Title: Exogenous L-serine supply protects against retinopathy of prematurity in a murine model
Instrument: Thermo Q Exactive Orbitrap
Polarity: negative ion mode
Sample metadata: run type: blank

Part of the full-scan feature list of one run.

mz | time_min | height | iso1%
94.962 | 20.73 | 5.0e4 | -
94.996 | 20.80 | 5.1e4 | -
94.962 | 20.96 | 5.1e4 | -
238.891 | 21.00 | 5.0e4 | -
228.931 | 21.05 | 1.0e5 | 3
106.040 | 21.12 | 7.7e5 | -
132.055 | 21.12 | 5.6e4 | -
162.959 | 21.14 | 1.3e5 | -
188.938 | 21.19 | 8.7e4 | -
94.962 | 21.23 | 4.8e4 | -
94.963 | 21.33 | 4.6e4 | -
94.996 | 21.35 | 5.0e4 | -
244.905 | 21.39 | 6.3e4 | -
94.962 | 21.44 | 4.9e4 | -
160.948 | 21.58 | 5.0e5 | 2
236.860 | 21.58 | 1.5e5 | -
198.904 | 21.60 | 1.2e5 | -
276.853 | 21.60 | 6.5e4 | -
95.984 | 21.63 | 3.1e5 | -
154.914 | 21.63 | 5.5e4 | -
116.958 | 21.65 | 1.4e6 | -
72.968 | 21.65 | 1.8e5 | -
118.956 | 21.65 | 9.5e4 | -
342.824 | 21.67 | 5.9e4 | -
222.884 | 21.70 | 8.7e4 | -
138.940 | 21.77 | 8.8e5 | -
220.886 | 21.77 | 6.3e5 | 3
182.930 | 21.77 | 5.8e5 | -
260.879 | 21.77 | 4.0e5 | 3
326.850 | 21.77 | 2.4e5 | 3
139.974 | 21.77 | 1.7e5 | -
366.843 | 21.77 | 1.3e5 | 5
288.895 | 21.77 | 7.5e4 | -
284.897 | 21.77 | 7.1e4 | -
200.941 | 21.77 | 6.2e4 | -
194.907 | 21.77 | 4.5e4 | -
162.959 | 21.80 | 3.0e6 | 1
204.912 | 21.80 | 2.1e6 | 2
122.966 | 21.80 | 1.7e6 | 1
188.938 | 21.80 | 1.6e6 | 2
228.931 | 21.80 | 1.5e6 | 2
244.905 | 21.80 | 1.2e6 | 2
178.933 | 21.80 | 9.2e5 | 1
166.956 | 21.80 | 6.4e5 | 2
310.877 | 21.80 | 5.2e5 | 4
140.977 | 21.80 | 3.8e5 | -
184.967 | 21.80 | 3.5e5 | 2
294.903 | 21.80 | 3.3e5 | 3
350.869 | 21.80 | 2.6e5 | 3
268.923 | 21.80 | 2.3e5 | -
144.974 | 21.80 | 2.3e5 | -
334.895 | 21.80 | 1.9e5 | 3
416.841 | 21.80 | 1.5e5 | 5
80.011 | 21.80 | 1.1e5 | -
96.987 | 21.80 | 1.0e5 | -
432.815 | 21.80 | 9.7e4 | -
400.867 | 21.80 | 7.9e4 | -
159.008 | 21.80 | 7.3e4 | -
206.949 | 21.80 | 7.0e4 | -
272.921 | 21.80 | 6.1e4 | -
100.984 | 21.82 | 1.4e6 | 1
156.951 | 21.87 | 6.2e4 | -
145.097 | 22.37 | 5.9e5 | 5
153.111 | 22.44 | 1.7e5 | -
94.996 | 22.46 | 4.6e4 | -
114.935 | 22.51 | 1.2e5 | -
94.962 | 22.53 | 4.7e4 | -
131.081 | 22.58 | 6.5e4 | -
173.103 | 22.62 | 2.6e5 | -
183.111 | 22.67 | 2.1e5 | -
94.963 | 22.67 | 4.8e4 | -
94.996 | 22.76 | 4.9e4 | -
114.935 | 22.78 | 1.1e5 | -
94.996 | 22.90 | 5.0e4 | -
94.962 | 23.01 | 4.9e4 | -
94.963 | 23.15 | 5.2e4 | -
94.996 | 23.22 | 5.3e4 | -
114.935 | 23.27 | 1.2e5 | -
94.962 | 23.29 | 5.3e4 | -
94.963 | 23.45 | 5.4e4 | -
194.939 | 23.57 | 6.3e4 | -
94.996 | 23.59 | 5.5e4 | -
94.962 | 23.61 | 4.6e4 | -
162.959 | 23.64 | 5.0e4 | -
194.939 | 23.71 | 6.6e4 | -
94.962 | 23.73 | 5.5e4 | -
94.996 | 23.77 | 5.3e4 | -
94.963 | 23.84 | 5.2e4 | -
94.962 | 23.94 | 5.6e4 | -
194.938 | 23.96 | 7.8e4 | -
94.962 | 24.12 | 5.8e4 | -
94.996 | 24.33 | 5.9e4 | -
94.996 | 24.53 | 5.2e4 | -
106.040 | 24.63 | 4.1e5 | -
107.035 | 24.63 | 1.1e5 | -
94.963 | 24.63 | 5.9e4 | -
109.039 | 24.65 | 5.1e4 | -
94.996 | 24.79 | 6.1e4 | -
76.969 | 24.90 | 1.1e6 | -
126.904 | 24.90 | 8.3e4 | -
94.963 | 24.92 | 4.9e4 | -
94.962 | 25.02 | 6.4e4 | -
94.996 | 25.08 | 6.3e4 | -
94.963 | 25.13 | 5.2e4 | -
120.015 | 25.22 | 6.3e4 | -
94.996 | 25.31 | 6.0e4 | -
94.963 | 25.36 | 5.5e4 | -
94.962 | 25.43 | 6.2e4 | -
114.935 | 25.47 | 1.1e5 | -
94.963 | 25.77 | 6.4e4 | -
94.996 | 26.05 | 5.9e4 | -
94.962 | 26.09 | 6.1e4 | -
94.996 | 26.14 | 6.4e4 | -
94.962 | 26.30 | 6.5e4 | -
94.996 | 26.37 | 5.9e4 | -
94.996 | 26.55 | 5.3e4 | -
94.996 | 26.94 | 6.7e4 | -
94.962 | 26.98 | 6.5e4 | -
94.963 | 27.03 | 6.7e4 | -
94.963 | 27.14 | 5.0e4 | -
94.996 | 27.21 | 6.6e4 | -
77.968 | 27.28 | 6.2e4 | -
134.972 | 27.30 | 5.7e4 | -
76.969 | 27.32 | 1.2e6 | -
178.982 | 27.35 | 5.0e4 | -
94.996 | 27.44 | 6.1e4 | -
94.963 | 27.44 | 4.7e4 | -
94.996 | 27.69 | 6.7e4 | -
94.962 | 27.80 | 6.5e4 | -
94.996 | 27.87 | 6.7e4 | -
94.963 | 28.10 | 5.4e4 | -
94.996 | 28.17 | 4.6e4 | -
94.962 | 28.19 | 6.7e4 | -
94.963 | 28.26 | 6.0e4 | -
94.996 | 28.37 | 6.6e4 | -
94.963 | 28.42 | 6.5e4 | -
134.972 | 28.51 | 5.9e4 | -
94.962 | 28.72 | 6.6e4 | -
94.996 | 28.92 | 6.7e4 | -
76.969 | 28.97 | 1.1e6 | -
94.963 | 29.10 | 6.4e4 | -
94.963 | 29.22 | 6.3e4 | -
94.962 | 29.29 | 6.4e4 | -
94.996 | 29.40 | 6.7e4 | -
94.963 | 29.44 | 6.7e4 | -
94.996 | 29.72 | 6.1e4 | -
94.962 | 29.76 | 6.7e4 | -
